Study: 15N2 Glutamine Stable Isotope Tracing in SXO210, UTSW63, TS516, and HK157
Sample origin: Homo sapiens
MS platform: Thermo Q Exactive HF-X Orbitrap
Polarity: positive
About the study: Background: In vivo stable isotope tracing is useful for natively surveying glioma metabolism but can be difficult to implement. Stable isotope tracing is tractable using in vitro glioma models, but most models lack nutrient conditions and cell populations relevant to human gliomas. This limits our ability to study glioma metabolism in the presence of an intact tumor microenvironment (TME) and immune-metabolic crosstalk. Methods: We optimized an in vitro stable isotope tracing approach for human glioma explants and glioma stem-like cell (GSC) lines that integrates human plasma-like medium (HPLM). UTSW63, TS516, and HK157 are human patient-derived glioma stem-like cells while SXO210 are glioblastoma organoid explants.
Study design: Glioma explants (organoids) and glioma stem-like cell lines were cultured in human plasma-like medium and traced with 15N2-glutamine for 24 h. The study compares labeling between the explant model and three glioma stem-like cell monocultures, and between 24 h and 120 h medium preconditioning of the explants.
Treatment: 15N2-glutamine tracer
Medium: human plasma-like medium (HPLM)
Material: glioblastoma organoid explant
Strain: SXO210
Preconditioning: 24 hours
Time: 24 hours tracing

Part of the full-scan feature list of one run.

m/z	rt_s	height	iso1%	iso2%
118.086	718	6.5e6	-	-
104.070	721	1.1e6	-	-
118.086	722	8.1e6	-	-
112.087	722	2.5e6	-	-
83.060	722	2.4e6	-	-
171.149	722	1.4e6	-	-
106.086	722	1.3e6	-	-
118.122	722	1.2e6	-	-
88.076	724	2.9e6	-	-
112.087	724	2.2e6	-	-
95.060	725	3.1e6	-	-
122.081	727	9.8e6	-	-
74.096	727	1.6e6	-	-
83.060	731	1.5e6	-	-
118.086	732	6.5e6	-	-
95.060	733	3.3e6	-	-
106.086	739	2.0e6	-	-
95.060	741	3.3e6	-	-
88.076	741	3.0e6	-	-
83.060	741	2.3e6	-	-
104.070	741	9.7e5	-	-
118.086	744	8.1e6	-	-
95.060	744	4.4e6	-	-
95.060	747	3.1e6	-	-
83.060	747	2.0e6	-	-
104.070	747	1.0e6	-	-
118.122	747	9.9e5	-	-
88.076	748	2.8e6	-	-
95.060	749	4.9e6	-	-
88.076	749	3.4e6	-	-
171.149	749	2.0e6	-	-
150.112	755	6.2e6	-	-
104.107	755	1.8e6	-	-
104.070	755	1.7e6	3	-
171.112	755	1.6e6	-	-
90.091	755	1.4e6	-	-
234.076	755	1.1e6	6	-
132.076	755	9.4e5	-	-
181.028	755	8.3e5	-	-
122.081	756	1.8e7	-	-
149.023	756	1.0e6	-	-
118.086	758	1.0e7	5	-
95.060	758	5.3e6	-	-
150.112	758	4.9e6	-	-
88.076	758	3.8e6	-	-
83.060	758	2.5e6	-	-
122.081	759	1.6e7	-	-
118.086	759	1.6e7	-	-
122.081	763	1.7e7	-	-
150.112	763	6.5e6	-	-
175.119	763	3.9e6	-	-
112.087	763	3.6e6	-	-
144.982	763	1.8e6	-	-
95.060	765	4.7e6	-	-
88.076	766	2.0e6	-	-
88.076	767	4.5e6	-	-
74.096	770	2.7e6	-	-
122.081	774	2.1e7	-	-
118.086	774	1.3e7	-	-
144.982	774	2.3e6	-	-
126.102	774	7.7e5	-	-
88.076	775	3.8e6	-	-
118.086	777	9.4e6	-	-
88.076	777	4.1e6	-	-
83.060	779	2.5e6	-	-
95.060	780	5.5e6	-	-
150.112	782	5.5e6	-	-
112.087	782	3.7e6	-	-
104.070	782	1.7e6	-	-
118.122	782	1.4e6	-	-
171.112	782	1.2e6	-	-
88.076	783	4.1e6	-	-
74.096	783	2.8e6	-	-
106.086	783	1.8e6	-	-
122.081	787	1.8e7	-	-
88.076	789	2.0e6	-	-
88.076	791	3.8e6	-	-
74.096	791	2.5e6	-	-
122.081	795	2.1e7	-	-
95.060	795	5.6e6	-	-
171.149	799	1.8e6	-	-
88.076	802	3.7e6	-	-
118.086	803	9.6e6	-	-
171.149	810	1.4e6	-	-
146.980	810	7.6e5	-	-
122.081	811	2.4e7	0	-
118.086	811	1.1e7	-	-
149.023	811	1.2e6	-	-
95.060	813	5.9e6	-	-
104.070	819	1.8e6	-	-
149.023	820	1.3e6	5	-
171.149	821	1.7e6	-	-
118.086	825	1.2e7	-	-
95.060	825	6.6e6	3	-
88.076	825	4.3e6	-	-
112.087	825	4.0e6	-	-
104.070	825	1.7e6	-	-
213.098	825	1.3e6	-	-
171.112	832	1.1e6	-	-
118.086	833	1.1e7	-	-
88.076	833	4.0e6	-	-
104.070	833	1.9e6	3	-
146.980	833	8.3e5	-	-
88.076	839	4.2e6	3	-
112.087	839	4.1e6	3	-
83.060	839	2.1e6	-	-
212.095	840	3.0e7	-	-
122.081	840	2.4e7	-	-
95.060	840	6.6e6	-	-
144.982	841	2.7e6	-	-
83.060	843	1.9e6	-	-
122.081	845	2.4e7	-	-
118.086	845	1.3e7	-	-
95.060	845	7.4e6	-	-
150.112	845	6.5e6	-	-
112.087	845	4.5e6	-	-
74.096	845	2.4e6	-	-
234.076	845	7.7e5	-	-
95.060	846	5.8e6	-	-
95.060	850	5.8e6	-	-
445.118	855	2.0e6	28	16
118.086	856	1.2e7	-	-
150.112	856	6.1e6	-	-
74.096	856	2.1e6	-	-
149.023	856	1.2e6	-	-
90.091	856	9.9e5	-	-
462.145	858	2.1e6	-	-
171.149	858	1.5e6	-	-
83.060	860	1.7e6	-	-
122.081	861	2.5e7	-	-
74.096	863	2.0e6	-	-
83.060	865	1.6e6	-	-
